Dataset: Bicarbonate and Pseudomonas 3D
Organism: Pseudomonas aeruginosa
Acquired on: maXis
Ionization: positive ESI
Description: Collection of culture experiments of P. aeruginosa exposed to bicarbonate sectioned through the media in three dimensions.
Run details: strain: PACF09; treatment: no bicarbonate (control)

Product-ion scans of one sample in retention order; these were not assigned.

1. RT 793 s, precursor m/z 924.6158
50-100% at m/z 162.0770, 591.5333, 592.5365, 922.0124.
15-50% at m/z 589.5181, 923.0043, 924.6148.
0-15% at m/z 163.0799, 590.5201, 593.5369.

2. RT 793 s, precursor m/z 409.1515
50-100% at m/z 268.0619.
15-50% at m/z 184.0736, 210.0069, 214.0107, 227.0367, 228.0182, 229.0138, 231.0162, 269.0636, 270.0600.

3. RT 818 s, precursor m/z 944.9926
50-100% at m/z 264.9677, 323.0243, 475.9973, 721.7455, 775.3373, 808.0229, 831.7709, 864.2716, 922.0409, 944.9885.

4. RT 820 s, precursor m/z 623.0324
50-100% at m/z 540.0082, 623.0319.
15-50% at m/z 292.0009, 393.9738, 406.9501, 413.9927, 415.7994, 443.9102, 475.9829, 558.0115.

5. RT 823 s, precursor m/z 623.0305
50-100% at m/z 540.0088, 558.0232, 623.0390.
15-50% at m/z 391.8434, 455.9917, 474.6538, 477.9880, 497.9730, 558.0988, 598.9802.

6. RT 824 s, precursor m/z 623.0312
50-100% at m/z 475.9856, 540.0010, 623.0294.
15-50% at m/z 216.0858, 367.0313, 409.8422, 477.9862, 502.4220, 520.7920, 558.0225.

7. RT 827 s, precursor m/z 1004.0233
50-100% at m/z 943.9908.
15-50% at m/z 944.9894.
0-15% at m/z 86.9200, 714.7191, 787.5283, 809.3373, 858.7990, 944.0886, 945.9834, 979.3396.

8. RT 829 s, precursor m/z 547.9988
50-100% at m/z 115.9589, 133.9699.
15-50% at m/z 115.9861, 241.8772, 384.4615, 396.0530, 400.0505, 441.9607, 473.4074, 526.9893.

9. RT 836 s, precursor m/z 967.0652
50-100% at m/z 922.0074.
15-50% at m/z 923.0079.
0-15% at m/z 220.1429, 245.0065, 370.4170, 658.4079, 748.6985, 821.7119, 920.2134, 924.0085.
